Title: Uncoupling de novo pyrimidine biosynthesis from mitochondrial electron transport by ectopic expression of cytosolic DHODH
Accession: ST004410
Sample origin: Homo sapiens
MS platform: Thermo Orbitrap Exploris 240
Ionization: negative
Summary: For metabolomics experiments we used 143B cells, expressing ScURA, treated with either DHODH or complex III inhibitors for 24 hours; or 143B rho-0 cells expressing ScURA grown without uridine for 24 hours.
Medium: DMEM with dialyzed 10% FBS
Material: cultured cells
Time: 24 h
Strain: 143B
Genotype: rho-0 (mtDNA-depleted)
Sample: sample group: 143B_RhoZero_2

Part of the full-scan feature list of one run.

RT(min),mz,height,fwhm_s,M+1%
7.49,496.109,4.1e5,12,-
7.49,319.027,2.9e5,14,-
7.49,61.999,2.2e5,20,-
7.49,269.249,2.2e5,14,-
7.50,167.044,7.1e5,12,-
7.50,281.161,2.0e5,7,-
7.52,60.986,7.5e5,5,-
7.52,157.087,2.3e5,10,-
7.53,481.163,6.1e5,8,-
7.53,493.119,3.8e5,7,-
7.53,243.039,1.8e5,9,-
7.53,271.228,1.4e5,5,-
7.55,356.149,6.2e5,9,-
7.55,61.000,5.9e5,6,-
7.55,249.055,2.7e5,13,-
7.55,184.961,2.7e5,7,-
7.55,475.147,1.6e5,6,-
7.56,830.152,6.1e5,9,-
7.56,457.167,4.0e5,11,-
7.56,514.106,2.8e5,7,-
7.56,103.999,2.2e5,14,-
7.58,174.957,6.2e5,22,-
7.58,487.177,2.6e5,12,-
7.58,482.166,1.1e5,7,-
7.61,653.139,6.7e5,9,-
7.61,347.058,5.8e5,8,-
7.61,146.059,3.6e5,11,-
7.61,662.604,2.8e5,7,-
7.61,474.127,2.0e5,11,-
7.61,185.155,1.9e5,11,-
7.61,344.032,1.6e5,14,-
7.63,128.035,7.9e5,18,-
7.63,130.087,6.5e5,10,-
7.63,145.058,4.2e5,9,-
7.63,193.035,3.0e5,12,-
7.63,60.980,2.2e5,23,-
7.64,508.065,2.5e5,9,-
7.66,73.567,3.2e5,11,-
7.66,657.124,2.1e5,13,-
7.67,433.103,4.3e5,8,-
7.67,328.128,2.4e5,8,-
7.67,82.030,2.3e5,28,-
7.67,95.980,2.3e5,11,-
7.67,285.271,2.0e5,7,-
7.69,121.041,5.8e5,10,-
7.69,74.025,2.8e5,11,-
7.69,199.134,2.7e5,15,-
7.70,226.863,5.7e5,13,-
7.70,76.519,5.1e5,12,-
7.70,153.036,2.5e5,11,-
7.70,89.043,2.2e5,13,-
7.72,272.089,1.1e6,14,-
7.72,60.999,6.6e5,7,-
7.72,76.970,4.0e5,17,-
7.72,329.062,2.8e5,13,-
7.73,306.088,9.2e5,11,-
7.73,68.129,4.1e5,8,-
7.73,61.001,3.5e5,7,-
7.73,281.160,2.2e5,7,-
7.75,306.064,9.1e5,14,-
7.75,321.087,7.3e5,18,-
7.75,288.066,4.2e5,12,-
7.77,406.001,7.7e5,7,-
7.77,611.145,6.9e5,6,-
7.77,131.046,4.6e5,8,-
7.77,361.995,4.4e5,10,-
7.77,87.045,2.4e5,25,-
7.77,308.066,2.2e5,9,-
7.78,269.249,2.1e5,7,-
7.80,341.108,9.6e5,7,-
7.80,796.226,8.2e5,9,21
7.80,157.087,2.9e5,27,-
7.80,482.040,2.6e5,15,-
7.80,309.084,2.3e5,10,-
7.81,489.142,9.8e5,15,-
7.83,170.046,1.1e6,9,-
7.83,302.099,4.6e5,6,-
7.83,475.111,2.7e5,8,-
7.83,434.087,2.4e5,11,-
7.83,530.172,1.8e5,5,-
7.83,354.061,1.4e5,6,-
7.84,488.162,6.6e5,8,-
7.84,306.089,4.9e5,8,-
7.84,103.999,1.8e5,13,-
7.86,71.014,2.2e5,10,-
7.86,543.114,1.9e5,4,-
7.87,168.028,4.8e5,13,-
7.87,658.177,3.1e5,7,-
7.87,243.062,2.9e5,7,-
7.87,497.093,2.5e5,6,-
7.89,78.959,4.6e5,12,-
7.89,61.000,4.4e5,9,-
7.89,704.198,3.4e5,7,-
7.89,271.228,1.7e5,6,-
7.89,205.160,1.7e5,7,-
7.91,383.083,3.4e5,6,-
7.91,110.985,2.8e5,7,-
7.92,498.146,3.2e5,9,-
7.92,89.043,2.4e5,15,-
7.92,349.018,2.3e5,6,-
